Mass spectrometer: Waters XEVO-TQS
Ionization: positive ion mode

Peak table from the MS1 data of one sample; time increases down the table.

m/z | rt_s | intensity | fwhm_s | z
571.219 | 583 | 2.0e7 | 35 | -
571.539 | 583 | 2.0e7 | 38 | -
569.875 | 583 | 1.9e7 | 25 | -
571.091 | 583 | 1.9e7 | 22 | -
570.963 | 586 | 2.0e7 | 28 | -
571.347 | 586 | 2.0e7 | 28 | -
571.667 | 586 | 1.7e7 | 19 | -
571.603 | 586 | 1.7e7 | 22 | -
571.731 | 586 | 1.4e7 | 13 | -
571.795 | 586 | 1.3e7 | 13 | -
303.644 | 602 | 1.5e7 | 25 | -
542.670 | 605 | 1.6e7 | 44 | -
612.953 | 624 | 1.9e7 | 199 | -
571.347 | 624 | 1.5e7 | 16 | -
402.355 | 628 | 1.4e7 | 22 | -
536.653 | 631 | 2.5e7 | 221 | -
537.293 | 631 | 2.2e7 | 174 | -
613.337 | 631 | 1.5e7 | 13 | -
537.229 | 634 | 2.5e7 | 206 | -
537.101 | 634 | 2.5e7 | 212 | -
537.421 | 634 | 2.0e7 | 130 | -
613.145 | 634 | 1.9e7 | 168 | -
538.190 | 634 | 1.8e7 | 32 | -
487.941 | 634 | 1.8e7 | 25 | -
570.899 | 634 | 1.5e7 | 28 | -
537.165 | 637 | 2.3e7 | 199 | -
537.357 | 637 | 2.0e7 | 130 | -
834.994 | 637 | 1.5e7 | 22 | -
537.037 | 640 | 2.6e7 | 180 | -
536.973 | 640 | 2.6e7 | 215 | -
612.569 | 640 | 2.3e7 | 285 | -
537.485 | 640 | 1.9e7 | 155 | -
239.818 | 640 | 1.8e7 | 35 | -
536.589 | 643 | 2.4e7 | 196 | -
537.677 | 643 | 2.0e7 | 123 | -
537.742 | 643 | 1.7e7 | 104 | -
536.909 | 647 | 2.4e7 | 221 | -
537.613 | 647 | 1.8e7 | 155 | -
613.273 | 653 | 1.8e7 | 158 | -
536.525 | 656 | 2.6e7 | 187 | -
613.017 | 659 | 2.1e7 | 199 | -
516.746 | 659 | 1.6e7 | 32 | -
612.633 | 662 | 2.2e7 | 240 | -
612.697 | 662 | 2.1e7 | 206 | -
613.081 | 662 | 2.0e7 | 168 | -
536.781 | 666 | 2.4e7 | 212 | -
613.209 | 666 | 1.9e7 | 139 | -
536.717 | 672 | 2.7e7 | 174 | -
538.061 | 672 | 2.0e7 | 127 | -
537.805 | 672 | 1.9e7 | 146 | -
537.549 | 672 | 1.8e7 | 139 | -
538.254 | 672 | 1.6e7 | 60 | -
536.845 | 675 | 2.5e7 | 225 | -
535.437 | 675 | 2.2e7 | 199 | -
612.889 | 678 | 2.0e7 | 193 | -
537.934 | 678 | 1.9e7 | 136 | -
612.505 | 681 | 2.6e7 | 206 | -
538.126 | 681 | 1.8e7 | 73 | -
326.433 | 681 | 1.6e7 | 95 | -
612.825 | 684 | 2.1e7 | 253 | -
612.761 | 688 | 2.1e7 | 209 | -
537.998 | 694 | 2.0e7 | 108 | -
402.227 | 703 | 1.6e7 | 22 | -
268.114 | 703 | 1.4e7 | 22 | -
537.869 | 707 | 1.8e7 | 130 | -
542.670 | 707 | 1.7e7 | 149 | -
488.005 | 707 | 1.6e7 | 60 | -
488.069 | 707 | 1.4e7 | 41 | -
538.126 | 713 | 1.5e7 | 25 | -
538.190 | 716 | 1.6e7 | 76 | -
402.483 | 729 | 1.5e7 | 92 | -
305.692 | 729 | 1.4e7 | 28 | -
760.875 | 745 | 1.5e7 | 89 | -
326.049 | 751 | 1.4e7 | 51 | -
326.626 | 760 | 1.4e7 | 44 | -
326.113 | 760 | 1.4e7 | 25 | -
516.746 | 767 | 1.5e7 | 60 | -
488.069 | 779 | 1.4e7 | 41 | -
570.771 | 783 | 1.5e7 | 76 | -
761.003 | 783 | 1.4e7 | 51 | -
570.835 | 783 | 1.4e7 | 104 | -
268.114 | 783 | 1.3e7 | 82 | -
760.939 | 786 | 1.4e7 | 54 | -
757.355 | 786 | 1.3e7 | 22 | -
326.177 | 789 | 1.5e7 | 92 | -
362.794 | 795 | 1.5e7 | 130 | -
834.418 | 805 | 1.3e7 | 25 | -
488.261 | 805 | 1.3e7 | 54 | -
834.290 | 811 | 1.4e7 | 85 | -
535.437 | 811 | 1.4e7 | 41 | -
268.370 | 814 | 1.5e7 | 70 | -
268.050 | 817 | 1.4e7 | 19 | -
326.113 | 821 | 1.4e7 | 47 | -
240.586 | 824 | 1.5e7 | 38 | -
488.133 | 824 | 1.3e7 | 41 | -
687.203 | 830 | 1.4e7 | 63 | -
268.434 | 830 | 1.4e7 | 22 | -
140.393 | 836 | 1.3e7 | 16 | -
180.599 | 846 | 1.5e7 | 51 | -
570.835 | 849 | 1.4e7 | 38 | -
612.505 | 858 | 1.6e7 | 25 | -
488.069 | 858 | 1.4e7 | 41 | -
834.418 | 868 | 1.4e7 | 32 | -
536.397 | 868 | 1.4e7 | 16 | -
